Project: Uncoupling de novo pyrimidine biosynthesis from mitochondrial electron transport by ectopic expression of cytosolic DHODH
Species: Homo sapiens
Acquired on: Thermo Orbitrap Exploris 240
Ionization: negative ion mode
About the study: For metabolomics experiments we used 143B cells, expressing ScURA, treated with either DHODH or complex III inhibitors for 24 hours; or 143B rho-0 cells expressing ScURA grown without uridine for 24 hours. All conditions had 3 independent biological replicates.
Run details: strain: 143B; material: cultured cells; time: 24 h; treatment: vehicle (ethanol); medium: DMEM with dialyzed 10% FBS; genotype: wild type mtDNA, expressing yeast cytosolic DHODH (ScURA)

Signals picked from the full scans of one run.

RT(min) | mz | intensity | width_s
6.26 | 441.080 | 1.5e5 | 14
6.26 | 165.041 | 1.2e5 | 21
6.26 | 110.899 | 8.3e4 | 4
6.28 | 96.922 | 3.0e5 | 17
6.28 | 311.169 | 1.3e5 | 14
6.30 | 185.155 | 1.1e5 | 20
6.30 | 124.122 | 9.9e4 | 5
6.31 | 238.025 | 6.8e5 | 17
6.31 | 240.022 | 2.4e5 | 16
6.31 | 359.074 | 2.1e5 | 17
6.31 | 215.039 | 1.8e5 | 7
6.31 | 282.033 | 1.6e5 | 11
6.31 | 152.884 | 1.4e5 | 24
6.31 | 357.108 | 1.1e5 | 8
6.33 | 455.097 | 8.0e5 | 9
6.33 | 247.061 | 2.8e5 | 23
6.33 | 156.043 | 2.6e5 | 9
6.33 | 71.014 | 2.5e5 | 12
6.33 | 161.046 | 2.1e5 | 36
6.33 | 119.050 | 2.0e5 | 22
6.33 | 367.105 | 1.2e5 | 9
6.33 | 359.124 | 1.2e5 | 6
6.34 | 245.043 | 7.2e5 | 25
6.34 | 196.065 | 5.9e5 | 25
6.34 | 245.114 | 3.0e5 | 12
6.34 | 167.837 | 1.1e5 | 5
6.36 | 217.037 | 4.5e5 | 12
6.36 | 217.027 | 1.7e5 | 9
6.36 | 143.035 | 1.1e5 | 9
6.37 | 784.150 | 2.6e5 | 9
6.37 | 273.120 | 1.9e5 | 19
6.37 | 115.076 | 9.6e4 | 9
6.39 | 232.094 | 1.7e5 | 15
6.39 | 317.065 | 1.0e5 | 8
6.39 | 325.184 | 8.6e4 | 14
6.40 | 836.674 | 2.2e5 | 8
6.40 | 202.803 | 8.3e4 | 13
6.42 | 89.024 | 1.4e6 | 28
6.42 | 237.134 | 8.2e4 | 12
6.42 | 86.000 | 7.4e4 | 7
6.44 | 175.072 | 1.3e5 | 9
6.45 | 164.840 | 5.4e5 | 10
6.47 | 195.976 | 1.9e5 | 18
6.47 | 172.958 | 7.4e4 | 9
6.48 | 838.672 | 1.4e5 | 13
6.50 | 87.009 | 7.9e5 | 15
6.50 | 462.989 | 9.3e4 | 28
6.50 | 233.155 | 8.0e4 | 9
6.50 | 183.066 | 5.7e4 | 7
6.51 | 197.808 | 1.1e6 | 6
6.51 | 195.811 | 8.4e5 | 5
6.51 | 162.839 | 3.3e5 | 6
6.51 | 784.004 | 1.1e5 | 24
6.53 | 836.009 | 2.1e5 | 30
6.54 | 175.061 | 1.6e5 | 10
6.54 | 112.999 | 1.5e5 | 9
6.54 | 187.061 | 5.8e4 | 10
6.56 | 217.048 | 8.2e5 | 4
6.56 | 184.961 | 1.0e5 | 12
6.56 | 103.040 | 9.2e4 | 7
6.56 | 588.660 | 7.6e4 | 15
6.58 | 285.271 | 1.5e5 | 12
6.58 | 255.224 | 1.2e5 | 16
6.58 | 290.088 | 1.1e5 | 11
6.59 | 130.889 | 6.0e4 | 11
6.61 | 694.001 | 2.0e5 | 10
6.61 | 801.339 | 1.1e5 | 23
6.61 | 676.333 | 1.0e5 | 12
6.62 | 245.114 | 1.9e5 | 10
6.62 | 287.052 | 1.5e5 | 7
6.62 | 115.076 | 6.9e4 | 15
6.62 | 113.061 | 6.5e4 | 7
6.64 | 60.986 | 2.9e5 | 5
6.64 | 114.020 | 9.2e4 | 7
6.65 | 233.078 | 1.8e5 | 7
6.65 | 498.990 | 1.6e5 | 13
6.65 | 730.002 | 1.1e5 | 15
6.65 | 161.057 | 9.9e4 | 7
6.65 | 232.094 | 7.6e4 | 9
6.67 | 164.039 | 5.8e5 | 8
6.67 | 804.667 | 1.3e5 | 10
6.67 | 640.332 | 1.1e5 | 14
6.67 | 221.082 | 9.2e4 | 29
6.68 | 181.072 | 5.1e5 | 11
6.68 | 127.040 | 7.0e4 | 7
6.70 | 72.943 | 1.0e6 | 16
6.70 | 117.019 | 8.5e5 | 15
6.70 | 173.082 | 1.9e5 | 21
6.70 | 286.880 | 1.7e5 | 12
6.70 | 291.067 | 8.1e4 | 7
6.72 | 273.120 | 2.2e5 | 8
6.72 | 289.070 | 2.2e5 | 11
6.72 | 191.056 | 1.2e5 | 8
6.72 | 606.328 | 9.9e4 | 7
6.72 | 623.996 | 9.7e4 | 4
6.72 | 621.998 | 9.6e4 | 10
6.72 | 839.005 | 8.7e4 | 11
6.72 | 188.068 | 7.9e4 | 8
6.72 | 642.996 | 6.4e4 | 10
6.73 | 70.946 | 1.4e6 | 17
